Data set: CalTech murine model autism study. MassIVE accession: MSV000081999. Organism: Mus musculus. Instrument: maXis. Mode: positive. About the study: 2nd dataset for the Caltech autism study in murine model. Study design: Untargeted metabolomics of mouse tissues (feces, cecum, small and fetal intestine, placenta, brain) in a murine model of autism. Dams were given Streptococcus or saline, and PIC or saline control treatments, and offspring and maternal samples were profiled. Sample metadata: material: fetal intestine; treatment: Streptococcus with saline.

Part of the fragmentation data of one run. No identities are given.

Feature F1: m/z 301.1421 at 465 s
93.070; 70 | 143.015; 70 | 145.099; 76 | 148.975; 89 | 165.029; 127 | 177.099; 80 | 181.038; 86 | 194.948; 73 | 201.131; 146 | 212.227; 64 | 214.117; 60 | 220.930; 64 | 235.166; 67 | 237.150; 86 | 244.263; 86 | 269.058; 80 | 274.124; 134 | 279.719; 80 | 280.106; 95 | 280.153; 150 | 282.251; 175 | 301.144; 999

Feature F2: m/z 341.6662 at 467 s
85.099; 139 | 86.057; 286 | 104.071; 139 | 136.933; 117 | 145.053; 153 | 154.942; 419 | 172.956; 147 | 197.984; 169 | 210.970; 397 | 228.974; 166 | 239.991; 178 | 258.008; 352 | 272.021; 203 | 291.157; 244 | 300.015; 130 | 301.115; 125 | 301.145; 158 | 314.025; 130 | 314.665; 117 | 323.658; 328 | 332.655; 252 | 341.665; 999

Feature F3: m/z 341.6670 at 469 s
87.065; 215 | 109.101; 458 | 118.921; 340 | 129.071; 236 | 154.948; 257 | 172.022; 215 | 190.965; 361 | 215.995; 389 | 231.091; 222 | 239.998; 493 | 253.944; 264 | 258.004; 437 | 272.026; 444 | 291.152; 215 | 296.028; 257 | 314.034; 389 | 320.139; 271 | 323.263; 222 | 324.150; 638 | 332.660; 423 | 333.165; 395 | 341.666; 999

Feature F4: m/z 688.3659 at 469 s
150.058; 370 | 166.053; 732 | 167.054; 103 | 168.066; 112 | 184.061; 189 | 196.061; 611 | 197.065; 182 | 214.068; 611 | 215.081; 135 | 232.082; 436 | 250.100; 132 | 341.223; 103 | 341.304; 771 | 342.312; 169 | 604.323; 709 | 605.322; 119 | 634.339; 280 | 635.325; 125 | 652.349; 618 | 670.360; 664 | 671.371; 235 | 688.368; 999

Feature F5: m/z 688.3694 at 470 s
120.046; 137 | 122.063; 114 | 150.054; 151 | 166.051; 999 | 167.058; 94 | 168.067; 106 | 184.064; 98 | 196.059; 355 | 214.069; 660 | 215.069; 112 | 232.082; 355 | 233.083; 139 | 341.307; 834 | 342.310; 361 | 586.309; 128 | 604.329; 428 | 605.337; 177 | 634.340; 228 | 635.331; 126 | 652.337; 312 | 670.355; 500 | 688.364; 836

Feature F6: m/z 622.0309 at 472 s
81.954; 52 | 158.042; 54 | 176.993; 45 | 184.079; 55 | 245.935; 54 | 248.914; 69 | 301.036; 69 | 341.309; 45 | 349.176; 95 | 350.245; 60 | 393.974; 105 | 459.446; 49 | 474.114; 44 | 494.004; 47 | 522.271; 45 | 540.003; 52 | 572.843; 45 | 576.222; 46 | 578.197; 44 | 619.359; 85 | 620.356; 49 | 622.029; 999

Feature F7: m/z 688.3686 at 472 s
120.042; 381 | 122.063; 147 | 166.051; 999 | 168.063; 144 | 173.022; 177 | 184.067; 275 | 196.056; 332 | 214.071; 877 | 232.081; 670 | 268.099; 177 | 341.306; 740 | 342.302; 207 | 604.322; 561 | 605.333; 215 | 634.329; 376 | 652.357; 699 | 653.357; 169 | 670.304; 220 | 670.360; 436 | 671.353; 120 | 672.376; 147 | 688.364; 789

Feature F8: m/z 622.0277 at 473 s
124.999; 73 | 125.990; 45 | 184.074; 118 | 243.942; 51 | 246.920; 51 | 247.934; 40 | 285.948; 47 | 288.928; 55 | 331.955; 40 | 341.302; 95 | 342.310; 46 | 349.183; 135 | 393.971; 67 | 456.995; 47 | 477.997; 69 | 495.228; 60 | 495.875; 45 | 504.316; 39 | 540.010; 65 | 602.733; 43 | 620.366; 84 | 622.030; 999

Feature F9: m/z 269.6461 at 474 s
82.063; 252 | 117.957; 294 | 121.100; 118 | 153.110; 218 | 166.985; 243 | 172.961; 252 | 177.004; 218 | 184.119; 411 | 190.119; 277 | 213.960; 193 | 228.235; 243 | 244.216; 168 | 244.264; 999 | 245.989; 118 | 246.105; 218 | 247.250; 160 | 254.251; 201 | 254.289; 201 | 261.930; 109 | 265.062; 227 | 267.950; 160

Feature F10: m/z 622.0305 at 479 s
184.076; 123 | 227.935; 39 | 247.929; 43 | 265.004; 64 | 283.018; 165 | 303.008; 44 | 341.308; 168 | 342.307; 50 | 393.966; 69 | 443.252; 122 | 444.260; 56 | 455.992; 78 | 461.262; 50 | 475.998; 64 | 478.003; 39 | 510.781; 44 | 540.009; 79 | 541.011; 52 | 563.341; 43 | 605.330; 41 | 619.292; 38 | 622.030; 999

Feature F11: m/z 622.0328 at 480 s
184.074; 119 | 203.054; 47 | 228.927; 51 | 247.932; 75 | 269.937; 56 | 283.022; 75 | 283.918; 55 | 289.942; 54 | 341.305; 102 | 342.306; 70 | 351.961; 48 | 352.931; 48 | 395.965; 58 | 398.209; 47 | 478.002; 47 | 540.007; 84 | 562.963; 48 | 582.213; 60 | 584.232; 59 | 620.310; 49 | 620.365; 66 | 622.029; 999

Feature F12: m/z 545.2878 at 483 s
86.099; 112 | 88.036; 118 | 106.050; 133 | 136.934; 141 | 146.983; 465 | 154.945; 163 | 184.072; 628 | 207.998; 139 | 228.975; 116 | 326.957; 157 | 341.306; 937 | 342.307; 322 | 461.266; 637 | 477.234; 601 | 492.770; 161 | 495.241; 253 | 501.773; 163 | 526.314; 150 | 529.370; 292 | 534.253; 165 | 536.275; 216 | 545.293; 999

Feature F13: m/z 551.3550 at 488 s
104.083; 8 | 184.073; 43 | 186.089; 10 | 194.995; 11 | 287.149; 9 | 329.108; 9 | 341.310; 17 | 367.328; 16 | 413.728; 9 | 443.255; 8 | 461.263; 45 | 462.255; 10 | 480.376; 9 | 494.388; 8 | 524.368; 22 | 536.991; 10 | 547.831; 8 | 548.214; 10 | 548.297; 117 | 548.362; 17 | 549.303; 42 | 551.355; 999

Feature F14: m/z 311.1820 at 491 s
81.069; 314 | 83.083; 352 | 85.102; 419 | 95.086; 742 | 112.987; 314 | 166.985; 438 | 167.032; 323 | 184.075; 542 | 199.930; 314 | 222.949; 314 | 240.103; 961 | 242.966; 361 | 256.005; 371 | 258.009; 361 | 259.008; 438 | 272.999; 571 | 291.173; 999 | 300.158; 419 | 302.182; 314 | 307.155; 361 | 309.163; 571 | 311.186; 628

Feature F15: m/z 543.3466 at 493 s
86.094; 86 | 89.060; 28 | 104.107; 549 | 133.088; 37 | 146.981; 145 | 184.074; 63 | 198.968; 26 | 240.100; 41 | 322.960; 27 | 341.239; 29 | 341.307; 234 | 342.298; 30 | 477.232; 78 | 478.241; 28 | 487.281; 864 | 488.283; 126 | 495.241; 39 | 506.302; 52 | 506.370; 100 | 507.361; 60 | 524.367; 66 | 543.347; 999

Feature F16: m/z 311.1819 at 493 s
95.083; 278 | 104.107; 435 | 154.036; 259 | 177.030; 305 | 184.071; 564 | 197.038; 305 | 214.916; 296 | 237.968; 351 | 240.014; 351 | 240.036; 287 | 240.104; 721 | 241.158; 324 | 256.003; 222 | 257.993; 231 | 273.003; 370 | 273.030; 240 | 276.015; 250 | 298.166; 305 | 299.671; 999 | 300.032; 287 | 307.163; 426 | 309.133; 259

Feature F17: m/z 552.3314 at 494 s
88.041; 73 | 106.048; 108 | 124.999; 87 | 155.012; 99 | 166.940; 63 | 173.023; 61 | 184.074; 999 | 185.081; 108 | 244.981; 54 | 260.048; 96 | 293.285; 88 | 367.324; 669 | 368.326; 248 | 369.323; 55 | 380.313; 104 | 395.026; 49 | 447.291; 155 | 534.313; 129 | 535.311; 76 | 537.001; 61 | 549.293; 64 | 550.388; 478

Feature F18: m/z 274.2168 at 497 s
136.934; 79 | 146.092; 92 | 179.172; 84 | 198.111; 71 | 198.133; 100 | 204.980; 74 | 212.142; 166 | 226.160; 403 | 227.160; 190 | 242.066; 76 | 244.941; 82 | 245.150; 90 | 250.125; 119 | 251.123; 79 | 254.187; 158 | 256.209; 999 | 257.184; 108 | 257.219; 95 | 258.195; 74 | 259.007; 84 | 272.327; 87 | 274.220; 203

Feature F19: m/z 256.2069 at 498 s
115.964; 84 | 144.007; 171 | 162.137; 109 | 184.100; 75 | 188.149; 96 | 196.109; 138 | 199.129; 105 | 211.018; 75 | 212.115; 105 | 212.142; 226 | 213.149; 155 | 214.005; 113 | 217.950; 67 | 223.960; 88 | 226.160; 360 | 226.262; 125 | 227.164; 100 | 246.982; 88 | 254.191; 393 | 256.206; 999

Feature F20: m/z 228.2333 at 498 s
113.950; 62 | 130.998; 97 | 135.051; 94 | 143.008; 62 | 150.948; 65 | 153.039; 91 | 157.015; 106 | 163.950; 100 | 169.110; 206 | 174.996; 56 | 182.124; 71 | 185.986; 97 | 187.117; 121 | 196.035; 74 | 196.125; 292 | 199.066; 74 | 202.986; 97 | 203.052; 71 | 205.128; 262 | 215.085; 88 | 226.160; 65 | 228.234; 999

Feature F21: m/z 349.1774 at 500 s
95.083; 46 | 109.097; 41 | 131.002; 39 | 177.060; 39 | 184.071; 39 | 221.210; 33 | 241.970; 35 | 243.828; 39 | 247.248; 33 | 255.077; 58 | 257.171; 42 | 258.935; 44 | 274.019; 35 | 278.892; 42 | 293.121; 39 | 301.093; 44 | 301.249; 44 | 311.198; 35 | 313.208; 56 | 335.186; 46 | 344.112; 72 | 349.181; 999

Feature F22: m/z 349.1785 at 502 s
85.101; 33 | 122.107; 29 | 123.120; 35 | 131.002; 66 | 150.026; 29 | 165.105; 32 | 178.165; 35 | 203.179; 33 | 216.120; 40 | 223.060; 32 | 230.138; 29 | 264.989; 42 | 272.024; 39 | 285.092; 31 | 304.163; 32 | 319.032; 36 | 320.180; 28 | 327.164; 28 | 329.203; 44 | 332.929; 34 | 347.219; 29 | 349.177; 999

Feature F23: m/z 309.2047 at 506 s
103.922; 94 | 111.042; 89 | 112.111; 103 | 135.116; 94 | 170.006; 156 | 171.914; 143 | 191.024; 98 | 204.976; 89 | 210.943; 98 | 213.169; 125 | 218.869; 143 | 256.001; 112 | 261.942; 89 | 266.926; 107 | 267.209; 125 | 269.036; 116 | 270.308; 103 | 274.950; 156 | 291.202; 107 | 302.170; 138 | 307.209; 192 | 309.203; 999

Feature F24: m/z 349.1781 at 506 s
80.947; 167 | 88.034; 113 | 98.986; 93 | 125.997; 117 | 137.100; 117 | 147.113; 97 | 208.974; 89 | 215.092; 105 | 215.111; 101 | 258.094; 93 | 265.072; 109 | 266.871; 152 | 281.111; 97 | 286.895; 89 | 292.859; 93 | 301.248; 97 | 311.188; 93 | 321.058; 124 | 326.087; 159 | 327.939; 97 | 347.305; 128 | 349.174; 999

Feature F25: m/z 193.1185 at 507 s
99.984; 368 | 128.988; 543 | 131.004; 403 | 133.030; 543 | 134.979; 368 | 135.046; 999 | 153.029; 298 | 157.959; 473 | 161.984; 491 | 167.021; 859 | 174.120; 263 | 175.095; 386 | 193.118; 911

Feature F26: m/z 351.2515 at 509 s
90.929; 23 | 167.022; 37 | 212.778; 31 | 224.148; 21 | 238.063; 21 | 257.776; 29 | 282.938; 22 | 299.988; 22 | 303.999; 24 | 308.129; 41 | 309.182; 21 | 310.162; 23 | 311.190; 71 | 322.180; 49 | 333.187; 24 | 342.692; 55 | 348.746; 41 | 349.072; 25 | 349.180; 251 | 349.245; 99 | 349.693; 51 | 351.251; 999

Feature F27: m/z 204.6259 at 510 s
86.976; 42 | 91.056; 68 | 95.091; 64 | 97.103; 50 | 109.105; 46 | 111.080; 44 | 116.004; 54 | 119.000; 112 | 131.002; 215 | 135.119; 130 | 136.121; 82 | 149.013; 235 | 149.129; 46 | 153.002; 56 | 163.138; 44 | 165.847; 60 | 167.021; 201 | 172.035; 48 | 174.896; 48 | 184.112; 154 | 193.118; 999 | 202.123; 170

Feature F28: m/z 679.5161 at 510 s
348.245; 65 | 348.747; 12 | 349.177; 103 | 350.177; 32 | 351.200; 42 | 351.252; 999 | 352.258; 237 | 353.245; 11 | 512.375; 46 | 512.878; 23 | 538.249; 11 | 677.419; 13

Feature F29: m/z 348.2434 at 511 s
121.036; 150 | 121.101; 150 | 131.004; 162 | 163.012; 79 | 184.075; 113 | 211.135; 147 | 219.209; 144 | 223.046; 107 | 230.138; 195 | 259.117; 110 | 280.166; 101 | 296.105; 89 | 310.721; 86 | 311.142; 82 | 311.191; 315 | 329.201; 321 | 329.271; 150 | 329.929; 98 | 339.668; 104 | 345.017; 101 | 346.252; 150 | 348.243; 999

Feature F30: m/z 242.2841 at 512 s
86.102; 33 | 100.120; 22 | 111.121; 44 | 121.947; 25 | 146.994; 67 | 149.133; 40 | 158.027; 32 | 200.104; 37 | 201.993; 50 | 203.063; 44 | 206.936; 37 | 222.002; 44 | 232.937; 38 | 242.283; 999

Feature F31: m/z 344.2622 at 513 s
109.100; 54 | 111.066; 64 | 133.102; 57 | 141.130; 62 | 149.186; 91 | 163.078; 89 | 169.119; 69 | 201.943; 72 | 240.273; 323 | 252.230; 54 | 255.166; 104 | 298.263; 101 | 298.910; 81 | 300.293; 62 | 312.983; 84 | 314.121; 62 | 324.182; 72 | 327.171; 67 | 337.167; 79 | 339.921; 67 | 342.162; 91 | 344.263; 999

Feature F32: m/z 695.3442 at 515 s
104.105; 35 | 113.056; 37 | 163.145; 38 | 184.078; 38 | 205.006; 33 | 240.170; 34 | 259.046; 39 | 328.022; 37 | 352.744; 38 | 384.191; 34 | 394.307; 37 | 439.358; 82 | 506.690; 35 | 513.699; 33 | 530.665; 39 | 555.631; 40 | 605.627; 33 | 651.005; 35 | 693.216; 35 | 693.346; 77 | 693.803; 49 | 695.340; 999

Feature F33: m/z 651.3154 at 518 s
111.121; 15 | 125.002; 14 | 133.892; 14 | 136.936; 16 | 184.074; 173 | 266.318; 14 | 283.020; 16 | 321.233; 18 | 375.087; 15 | 414.441; 19 | 435.173; 14 | 438.722; 17 | 468.369; 15 | 505.220; 15 | 514.954; 17 | 541.161; 24 | 565.280; 14 | 620.124; 16 | 629.593; 22 | 632.433; 17 | 648.939; 20 | 651.315; 999

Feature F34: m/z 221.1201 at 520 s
93.069; 115 | 105.071; 102 | 114.133; 102 | 124.126; 106 | 131.001; 201 | 135.112; 78 | 141.066; 102 | 148.988; 111 | 149.013; 143 | 157.008; 98 | 184.100; 135 | 185.139; 74 | 193.047; 180 | 195.089; 74 | 200.117; 131 | 221.121; 999

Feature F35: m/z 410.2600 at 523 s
106.071; 55 | 119.087; 106 | 121.061; 51 | 131.003; 47 | 143.088; 55 | 149.012; 166 | 153.985; 52 | 167.024; 79 | 172.123; 49 | 184.077; 47 | 193.105; 54 | 195.104; 49 | 203.128; 44 | 221.123; 103 | 244.016; 51 | 255.160; 54 | 298.310; 49 | 358.703; 54 | 364.222; 47 | 365.723; 55 | 367.197; 120 | 410.262; 999

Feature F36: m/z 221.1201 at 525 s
79.056; 39 | 81.068; 46 | 91.051; 43 | 93.073; 42 | 95.089; 46 | 131.002; 56 | 131.083; 34 | 139.011; 54 | 149.001; 68 | 149.093; 50 | 161.126; 34 | 167.022; 58 | 171.084; 49 | 175.012; 38 | 175.080; 62 | 175.103; 53 | 186.101; 50 | 193.109; 34 | 199.019; 42 | 204.112; 50 | 212.114; 165 | 221.121; 999

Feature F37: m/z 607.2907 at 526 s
133.063; 91 | 140.938; 75 | 170.148; 72 | 171.009; 72 | 221.119; 75 | 245.109; 69 | 287.239; 72 | 300.144; 118 | 337.240; 75 | 361.159; 77 | 361.204; 104 | 370.804; 72 | 404.282; 75 | 419.219; 75 | 419.361; 125 | 428.298; 69 | 434.938; 131 | 434.978; 88 | 435.204; 72 | 563.466; 83 | 605.392; 139 | 607.287; 999

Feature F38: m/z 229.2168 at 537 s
74.949; 52 | 85.098; 88 | 93.069; 126 | 117.092; 101 | 117.958; 70 | 125.988; 58 | 127.983; 52 | 129.969; 83 | 139.110; 117 | 143.146; 85 | 145.130; 56 | 148.996; 85 | 173.152; 56 | 181.953; 81 | 186.954; 101 | 189.073; 49 | 191.164; 49 | 209.122; 108 | 216.116; 83 | 219.125; 54 | 224.948; 70 | 229.219; 999

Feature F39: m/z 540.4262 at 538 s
115.077; 17 | 169.059; 24 | 169.085; 151 | 195.099; 14 | 201.175; 15 | 241.105; 35 | 264.271; 19 | 270.280; 423 | 270.799; 21 | 271.284; 67 | 288.262; 19 | 288.297; 16 | 297.173; 46 | 303.180; 19 | 367.312; 15 | 409.282; 15 | 451.495; 18 | 498.501; 43 | 498.731; 14 | 507.506; 22 | 537.327; 19 | 540.427; 999

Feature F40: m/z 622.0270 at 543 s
81.033; 48 | 145.102; 50 | 222.972; 45 | 246.923; 88 | 247.927; 50 | 261.095; 45 | 263.943; 62 | 268.985; 57 | 287.952; 104 | 289.947; 90 | 294.230; 48 | 393.966; 67 | 455.985; 57 | 474.581; 60 | 476.022; 48 | 518.004; 52 | 539.290; 47 | 539.995; 54 | 557.669; 47 | 562.070; 52 | 619.419; 71 | 622.027; 999

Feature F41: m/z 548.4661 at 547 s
104.107; 34 | 125.004; 43 | 131.048; 30 | 135.970; 29 | 184.023; 34 | 184.077; 81 | 200.815; 36 | 219.174; 305 | 220.179; 118 | 242.873; 30 | 270.279; 324 | 271.284; 36 | 303.005; 26 | 304.982; 28 | 414.085; 29 | 514.225; 28 | 527.981; 28 | 528.996; 28 | 530.365; 28 | 534.404; 39 | 545.961; 27 | 548.470; 999

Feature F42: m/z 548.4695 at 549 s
104.108; 21 | 184.046; 18 | 184.072; 158 | 203.142; 51 | 219.176; 265 | 220.179; 52 | 270.280; 246 | 271.284; 30 | 272.283; 17 | 288.292; 20 | 305.208; 20 | 311.180; 15 | 332.213; 14 | 394.783; 13 | 500.612; 16 | 512.151; 14 | 527.966; 13 | 531.684; 21 | 534.387; 13 | 537.023; 22 | 546.481; 19 | 548.467; 999

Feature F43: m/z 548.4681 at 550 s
87.043; 19 | 104.106; 73 | 117.960; 14 | 119.087; 15 | 125.002; 17 | 184.075; 259 | 203.140; 28 | 219.175; 290 | 220.178; 34 | 270.281; 349 | 271.284; 51 | 288.292; 28 | 305.208; 22 | 311.185; 49 | 329.203; 71 | 335.182; 17 | 401.755; 15 | 492.402; 17 | 534.395; 18 | 545.375; 16 | 546.379; 21 | 548.467; 999

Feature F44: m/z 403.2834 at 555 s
104.017; 61 | 112.119; 42 | 134.017; 42 | 136.119; 39 | 145.101; 49 | 151.154; 36 | 161.135; 50 | 163.146; 35 | 164.076; 38 | 165.135; 43 | 168.977; 40 | 172.950; 52 | 184.079; 57 | 187.149; 60 | 219.219; 50 | 311.191; 72 | 373.245; 61 | 392.837; 50 | 401.229; 40 | 401.281; 150 | 401.345; 65 | 403.279; 999

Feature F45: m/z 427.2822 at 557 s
147.118; 38 | 151.973; 42 | 168.980; 49 | 172.982; 39 | 180.169; 44 | 186.941; 46 | 204.957; 46 | 233.032; 38 | 307.311; 42 | 316.038; 74 | 331.222; 39 | 340.226; 41 | 346.227; 52 | 367.192; 159 | 368.198; 72 | 370.115; 41 | 385.172; 39 | 393.727; 42 | 408.256; 39 | 425.155; 44 | 425.249; 41 | 427.284; 999

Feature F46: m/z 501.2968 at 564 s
130.092; 21 | 154.018; 15 | 201.979; 22 | 228.056; 13 | 243.095; 16 | 267.155; 21 | 269.925; 21 | 301.133; 14 | 339.217; 17 | 357.250; 21 | 359.186; 16 | 372.218; 13 | 374.043; 15 | 383.260; 12 | 419.009; 16 | 477.105; 13 | 482.340; 25 | 483.344; 20 | 484.737; 21 | 498.299; 36 | 499.296; 20 | 501.299; 999

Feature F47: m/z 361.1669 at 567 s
140.986; 164 | 145.004; 144 | 152.982; 154 | 154.999; 229 | 157.014; 262 | 185.018; 151 | 191.008; 249 | 199.028; 197 | 201.006; 220 | 203.028; 180 | 207.069; 177 | 221.082; 193 | 221.157; 220 | 229.034; 305 | 241.044; 328 | 255.059; 216 | 306.254; 213 | 345.211; 174 | 359.147; 193 | 359.173; 314 | 359.247; 272 | 361.168; 999

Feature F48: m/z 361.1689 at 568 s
133.104; 140 | 140.985; 216 | 146.996; 205 | 151.007; 190 | 167.001; 259 | 169.026; 169 | 181.023; 144 | 185.014; 226 | 197.008; 201 | 205.008; 158 | 207.067; 244 | 219.130; 165 | 225.039; 284 | 229.036; 288 | 235.166; 151 | 239.040; 169 | 243.052; 165 | 249.044; 137 | 251.060; 155 | 320.129; 144 | 359.151; 295 | 361.171; 999

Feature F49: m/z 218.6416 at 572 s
81.069; 36 | 97.096; 38 | 98.068; 36 | 98.972; 43 | 100.992; 31 | 109.103; 78 | 110.106; 36 | 116.985; 36 | 131.004; 186 | 147.077; 41 | 149.013; 177 | 166.859; 67 | 167.023; 243 | 178.108; 79 | 179.177; 36 | 190.034; 40 | 198.130; 50 | 203.142; 45 | 207.133; 999 | 215.895; 65 | 216.140; 258 | 217.110; 114

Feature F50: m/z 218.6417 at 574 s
81.070; 34 | 83.083; 98 | 95.085; 71 | 109.101; 39 | 112.989; 25 | 116.987; 32 | 125.133; 59 | 131.003; 187 | 132.008; 76 | 135.120; 62 | 149.013; 276 | 149.134; 52 | 149.982; 36 | 152.974; 46 | 167.023; 258 | 182.165; 46 | 196.935; 30 | 198.134; 174 | 202.099; 37 | 207.133; 999 | 216.106; 60 | 216.138; 80

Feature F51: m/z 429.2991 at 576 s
135.114; 50 | 138.936; 48 | 150.053; 72 | 155.002; 48 | 207.003; 45 | 223.141; 38 | 233.135; 48 | 262.178; 65 | 303.061; 33 | 312.189; 37 | 321.214; 50 | 339.221; 32 | 364.852; 30 | 367.252; 37 | 386.282; 45 | 392.240; 47 | 395.258; 40 | 395.776; 33 | 426.827; 70 | 427.242; 37 | 427.300; 570 | 429.298; 999

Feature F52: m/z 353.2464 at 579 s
83.087; 93 | 88.042; 112 | 95.087; 81 | 119.081; 96 | 125.005; 121 | 130.997; 75 | 135.004; 84 | 135.085; 96 | 137.025; 84 | 167.113; 72 | 176.982; 75 | 184.071; 68 | 208.217; 68 | 232.208; 72 | 245.226; 137 | 253.185; 75 | 265.197; 81 | 299.250; 75 | 313.958; 65 | 331.302; 103 | 332.268; 68 | 353.248; 999

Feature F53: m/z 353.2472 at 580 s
75.028; 84 | 97.102; 74 | 107.054; 88 | 127.019; 91 | 149.099; 74 | 151.101; 84 | 184.070; 77 | 204.956; 84 | 219.069; 77 | 225.949; 81 | 246.239; 95 | 277.213; 113 | 283.848; 144 | 296.275; 77 | 311.170; 98 | 313.294; 88 | 331.302; 183 | 331.918; 95 | 332.871; 109 | 333.839; 102 | 351.319; 88 | 353.243; 999

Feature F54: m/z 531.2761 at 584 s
119.087; 999 | 133.061; 96 | 135.082; 31 | 151.111; 33 | 152.987; 31 | 233.173; 39 | 235.148; 35 | 244.105; 35 | 263.125; 82 | 264.135; 45 | 292.729; 38 | 307.114; 92 | 343.222; 35 | 397.200; 58 | 399.767; 37 | 423.102; 30 | 431.794; 33 | 447.498; 38 | 462.832; 30 | 478.385; 38 | 506.361; 58 | 531.276; 251

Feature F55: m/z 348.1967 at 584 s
135.925; 129 | 137.091; 133 | 143.002; 124 | 147.162; 137 | 150.140; 137 | 167.084; 120 | 175.022; 112 | 183.140; 116 | 203.140; 328 | 219.178; 642 | 220.180; 257 | 254.077; 112 | 264.239; 158 | 293.110; 145 | 295.265; 112 | 297.108; 245 | 301.121; 133 | 304.931; 120 | 309.182; 112 | 317.139; 153 | 335.150; 390 | 348.200; 999

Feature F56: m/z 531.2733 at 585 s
111.038; 86 | 119.086; 999 | 120.089; 131 | 133.066; 153 | 136.087; 45 | 149.100; 47 | 171.118; 50 | 184.077; 77 | 224.027; 61 | 263.128; 198 | 264.126; 50 | 272.115; 50 | 277.098; 77 | 277.835; 54 | 302.157; 52 | 337.206; 77 | 397.211; 133 | 401.311; 56 | 408.779; 54 | 420.260; 45 | 449.675; 50 | 531.277; 291

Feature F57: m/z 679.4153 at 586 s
109.104; 42 | 122.029; 47 | 175.151; 57 | 184.073; 767 | 260.090; 40 | 331.227; 42 | 335.136; 42 | 335.275; 40 | 380.184; 42 | 399.315; 65 | 466.264; 40 | 476.915; 43 | 498.798; 58 | 505.238; 42 | 534.290; 43 | 537.964; 67 | 610.704; 40 | 634.106; 48 | 652.185; 52 | 677.387; 52 | 677.431; 75 | 679.420; 999

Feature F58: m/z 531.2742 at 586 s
87.099; 109 | 101.059; 101 | 119.085; 999 | 120.091; 271 | 133.070; 218 | 135.081; 117 | 136.930; 142 | 188.948; 113 | 191.004; 105 | 219.095; 109 | 250.059; 113 | 277.104; 222 | 325.086; 117 | 339.179; 133 | 339.216; 162 | 357.897; 146 | 358.259; 113 | 365.083; 113 | 393.243; 129 | 464.756; 129 | 472.347; 117 | 531.281; 671

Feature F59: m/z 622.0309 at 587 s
179.019; 29 | 232.027; 29 | 250.909; 51 | 268.990; 51 | 305.242; 32 | 311.946; 44 | 337.114; 33 | 393.971; 42 | 401.461; 36 | 415.975; 46 | 475.997; 39 | 492.284; 38 | 516.323; 36 | 550.806; 37 | 558.020; 44 | 575.503; 30 | 585.183; 30 | 585.808; 37 | 619.358; 104 | 619.429; 38 | 620.398; 89 | 622.025; 999

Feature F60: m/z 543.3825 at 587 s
142.085; 116 | 149.078; 340 | 256.035; 120 | 301.119; 112 | 316.122; 120 | 336.291; 268 | 360.211; 120 | 405.286; 140 | 409.260; 140 | 413.262; 256 | 413.324; 999 | 414.321; 356 | 435.046; 124 | 480.907; 136 | 489.256; 120 | 491.706; 124 | 498.486; 140 | 507.510; 136 | 525.369; 651 | 526.371; 212 | 527.387; 128 | 540.449; 168

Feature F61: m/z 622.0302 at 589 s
87.041; 41 | 134.012; 41 | 175.148; 45 | 206.965; 45 | 226.957; 45 | 245.938; 58 | 269.943; 98 | 289.879; 56 | 289.947; 53 | 312.297; 44 | 329.955; 44 | 330.940; 44 | 410.226; 45 | 475.996; 49 | 513.126; 56 | 539.997; 101 | 540.031; 51 | 542.330; 41 | 557.988; 48 | 577.190; 42 | 619.373; 114 | 622.031; 999

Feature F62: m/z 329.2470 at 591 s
95.017; 79 | 95.083; 94 | 135.081; 68 | 145.100; 136 | 161.098; 91 | 174.133; 77 | 176.980; 99 | 184.127; 79 | 188.154; 91 | 201.119; 82 | 218.890; 125 | 231.214; 74 | 238.179; 82 | 261.196; 108 | 266.945; 94 | 267.182; 74 | 269.215; 79 | 281.902; 91 | 282.906; 131 | 313.210; 74 | 324.714; 88 | 329.246; 999

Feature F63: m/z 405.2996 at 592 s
154.988; 75 | 183.050; 75 | 184.078; 64 | 210.103; 64 | 220.789; 61 | 223.108; 61 | 266.971; 64 | 288.279; 80 | 345.215; 72 | 357.169; 72 | 357.705; 86 | 363.176; 69 | 363.228; 119 | 365.177; 75 | 369.216; 180 | 370.197; 75 | 386.292; 89 | 394.287; 130 | 394.330; 97 | 402.753; 69 | 403.308; 72 | 405.297; 999
